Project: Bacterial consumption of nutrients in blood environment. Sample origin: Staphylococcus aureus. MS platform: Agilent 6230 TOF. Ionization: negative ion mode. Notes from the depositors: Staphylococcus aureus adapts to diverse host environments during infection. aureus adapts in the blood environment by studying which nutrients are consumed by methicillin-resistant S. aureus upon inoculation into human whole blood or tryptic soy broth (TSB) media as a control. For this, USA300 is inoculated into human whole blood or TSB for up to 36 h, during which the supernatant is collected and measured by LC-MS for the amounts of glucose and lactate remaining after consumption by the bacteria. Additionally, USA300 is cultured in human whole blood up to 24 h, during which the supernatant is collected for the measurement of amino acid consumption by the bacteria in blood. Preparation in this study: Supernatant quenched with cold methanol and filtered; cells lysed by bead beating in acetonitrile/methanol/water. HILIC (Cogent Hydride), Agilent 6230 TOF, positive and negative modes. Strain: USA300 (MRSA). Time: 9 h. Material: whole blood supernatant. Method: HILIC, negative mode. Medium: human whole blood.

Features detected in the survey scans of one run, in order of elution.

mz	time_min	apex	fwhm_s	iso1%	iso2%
443.898	21.12	6.1e3	72	-	-
335.928	21.14	6.8e3	11	-	-
396.911	21.15	7.9e3	105	-	-
216.021	21.17	7.7e3	159	-	-
336.921	21.17	6.0e3	18	-	-
360.884	21.19	7.0e3	19	-	-
446.877	21.19	6.6e3	39	-	-
526.832	21.19	5.8e3	17	-	-
90.133	21.20	1.5e4	18	-	-
362.932	21.20	8.7e3	11	-	-
206.963	21.20	5.9e3	10	-	-
502.846	21.20	5.8e3	36	-	-
290.998	21.22	5.9e3	63	-	-
236.949	21.24	8.1e3	20	-	-
252.932	21.24	6.5e3	6	-	-
436.878	21.25	8.4e3	49	-	-
424.887	21.25	6.7e3	40	-	-
474.884	21.30	7.1e3	16	-	-
482.851	21.30	6.4e3	20	-	-
590.803	21.30	6.2e3	70	-	-
462.850	21.32	7.5e3	69	-	-
258.921	21.34	8.3e3	92	-	-
1021.591	21.37	1.3e4	9	-	-
289.939	21.39	9.5e3	13	-	-
206.959	21.39	6.6e3	35	-	-
352.920	21.40	9.2e3	17	-	-
514.844	21.40	6.8e3	14	-	-
522.831	21.44	9.2e3	114	-	-
498.841	21.44	6.1e3	12	-	-
143.984	21.45	6.4e3	132	-	-
195.934	21.45	5.9e3	8	-	-
209.933	21.47	1.8e4	10	-	-
362.882	21.47	1.6e4	28	23	-
356.914	21.47	1.2e4	305	-	-
205.961	21.47	8.6e3	114	-	-
236.947	21.47	7.1e3	14	-	-
284.949	21.47	7.0e3	7	-	-
190.934	21.47	5.8e3	20	-	-
116.955	21.49	7.4e3	112	-	-
128.975	21.50	1.5e4	33	-	-
466.878	21.52	7.9e3	15	-	-
360.889	21.52	6.6e3	14	-	-
440.877	21.54	8.7e3	78	-	-
111.865	21.57	1.1e4	7	-	-
396.912	21.57	7.9e3	37	-	-
318.932	21.59	7.6e3	64	-	-
398.901	21.59	7.5e3	15	-	-
490.875	21.60	9.0e3	134	-	-
460.867	21.60	7.1e3	93	-	-
534.848	21.60	6.2e3	8	-	-
338.898	21.60	5.8e3	23	-	-
211.957	21.62	9.5e3	11	-	-
1022.563	21.62	8.9e3	10	-	-
290.935	21.64	1.1e4	52	-	-
281.005	21.64	1.1e4	177	-	-
476.853	21.64	6.2e3	22	-	-
217.016	21.65	6.0e3	8	-	-
133.953	21.69	6.3e3	85	-	-
534.860	21.69	6.0e3	8	-	-
470.869	21.70	7.8e3	70	-	-
221.956	21.70	7.4e3	198	-	-
506.868	21.72	9.0e3	43	-	-
446.872	21.72	7.4e3	13	-	-
582.844	21.72	6.8e3	45	-	-
428.902	21.74	1.7e4	278	-	-
1038.004	21.74	9.8e3	44	-	-
452.857	21.75	6.9e3	49	-	-
460.862	21.75	6.0e3	7	-	-
492.844	21.75	5.8e3	20	-	-
444.888	21.77	8.1e3	33	-	-
289.936	21.77	7.8e3	6	-	-
344.910	21.77	5.9e3	18	-	-
368.899	21.80	1.3e4	209	-	-
440.882	21.80	9.1e3	11	-	-
250.964	21.82	1.0e4	24	-	-
454.858	21.82	7.2e3	48	-	-
294.896	21.84	8.0e3	21	-	-
284.946	21.84	6.8e3	8	-	-
362.881	21.85	1.6e4	18	-	-
466.870	21.85	7.0e3	14	-	-
464.846	21.85	6.9e3	40	-	-
209.933	21.87	1.9e4	12	-	-
236.950	21.89	7.7e3	20	-	-
500.854	21.89	7.3e3	46	-	-
360.893	21.89	5.8e3	12	-	-
155.006	21.90	3.1e4	104	-	-
209.969	21.90	2.1e4	12	-	-
294.947	21.90	8.1e3	30	-	-
462.847	21.90	7.7e3	57	-	-
532.838	21.90	7.1e3	16	45	-
209.954	21.92	2.0e4	23	-	-
524.824	21.92	7.1e3	22	-	-
111.861	21.94	1.2e4	14	-	-
354.923	21.94	9.6e3	109	-	-
318.935	21.94	8.0e3	9	-	-
217.018	21.94	5.9e3	22	-	-
362.885	21.95	1.8e4	75	-	-
356.913	21.95	1.0e4	64	-	-
484.872	21.95	7.0e3	34	-	-
175.966	21.97	8.0e3	58	-	-
422.859	21.97	6.6e3	34	-	-
500.851	21.99	7.3e3	46	-	-
284.951	21.99	6.5e3	6	-	-
534.849	21.99	6.2e3	12	-	-
128.977	22.00	1.4e4	57	-	-
532.830	22.02	7.4e3	9	-	-
436.874	22.02	6.1e3	6	-	-
206.958	22.04	6.7e3	14	-	-
482.858	22.05	6.3e3	16	-	-
522.827	22.07	8.5e3	26	-	-
590.805	22.07	6.1e3	13	-	-
446.875	22.09	7.4e3	31	-	-
456.880	22.09	6.5e3	13	-	-
424.894	22.09	6.5e3	9	-	-
252.928	22.09	6.0e3	11	-	-
400.898	22.10	6.0e3	51	-	-
290.936	22.12	1.2e4	22	-	-
283.003	22.12	8.7e3	210	-	-
443.898	22.12	6.0e3	80	-	-
240.932	22.15	1.1e4	68	-	-
582.845	22.15	6.4e3	10	-	-
111.865	22.17	1.3e4	12	-	-
460.867	22.17	7.8e3	78	-	-
532.838	22.17	6.9e3	6	-	-
335.926	22.17	6.6e3	18	-	-
522.834	22.19	8.1e3	27	-	-
195.939	22.19	6.8e3	17	-	-
338.903	22.19	6.6e3	30	-	-
250.962	22.20	1.0e4	49	-	-
368.902	22.22	1.1e4	26	-	-
544.837	22.22	6.6e3	101	-	-
436.875	22.24	6.6e3	10	-	-
211.957	22.25	1.0e4	20	-	-
528.843	22.25	6.9e3	59	-	-
289.937	22.27	9.0e3	8	-	-
209.969	22.29	1.7e4	8	-	-
1038.000	22.29	9.4e3	32	-	-
308.921	22.30	7.6e3	13	-	-
424.886	22.30	6.3e3	36	-	-
336.922	22.30	5.9e3	8	-	-
514.850	22.32	6.0e3	21	-	-
500.852	22.35	6.8e3	71	-	-
422.856	22.35	6.6e3	35	-	-
498.838	22.35	5.9e3	28	-	-
237.950	22.37	6.4e3	83	-	-
407.900	22.37	6.3e3	123	-	-
422.862	22.37	6.0e3	13	-	-
354.925	22.39	8.8e3	19	-	-
258.924	22.39	7.0e3	8	-	-
196.946	22.42	1.3e4	158	-	-
522.833	22.42	8.0e3	11	-	-
448.861	22.45	6.3e3	56	-	-
490.873	22.47	7.9e3	18	-	-
209.933	22.49	2.0e4	12	-	-
236.948	22.49	7.5e3	40	-	-
282.940	22.50	1.4e4	334	-	-
362.933	22.50	8.9e3	12	-	-
506.872	22.54	9.8e3	11	-	-
524.831	22.54	6.4e3	40	-	-
281.005	22.55	1.1e4	50	-	-
436.879	22.55	7.0e3	34	-	-
360.889	22.57	6.5e3	13	-	-
217.019	22.57	6.3e3	11	-	-
258.923	22.59	6.9e3	9	-	-
283.003	22.62	9.3e3	87	-	-
444.882	22.62	6.9e3	9	-	-
446.875	22.62	6.2e3	9	-	-
516.831	22.62	5.8e3	15	-	-
466.872	22.64	7.9e3	26	-	-
528.840	22.65	6.7e3	38	-	-
534.859	22.65	6.2e3	11	-	-
206.962	22.69	6.5e3	11	-	-
155.006	22.70	2.8e4	23	-	-
90.133	22.70	1.5e4	13	-	-
454.860	22.70	6.9e3	29	-	-
362.883	22.72	1.7e4	8	-	-
1021.638	22.72	1.1e4	8	-	-
322.922	22.74	7.3e3	87	-	-
452.857	22.75	8.2e3	50	-	-
566.856	22.75	7.9e3	17	-	-
335.930	22.75	7.6e3	12	-	-
484.872	22.77	6.5e3	45	-	-
514.854	22.77	5.9e3	9	-	-
258.922	22.79	7.9e3	55	-	-
148.951	22.80	1.1e4	286	-	-
436.877	22.82	8.4e3	58	-	-
294.946	22.82	7.6e3	11	-	-
582.842	22.82	7.3e3	13	-	-
284.947	22.82	7.0e3	9	-	-
534.853	22.82	6.2e3	20	-	-
299.935	22.82	6.1e3	78	-	-
448.864	22.82	5.9e3	11	-	-
133.953	22.82	5.8e3	61	-	-
1038.003	22.84	7.6e3	16	-	-
530.826	22.84	6.6e3	15	-	-
468.869	22.84	6.6e3	41	-	-
190.931	22.84	6.1e3	14	-	-
532.837	22.84	5.8e3	8	-	-
470.868	22.85	7.3e3	19	-	-
456.875	22.85	6.7e3	63	-	-
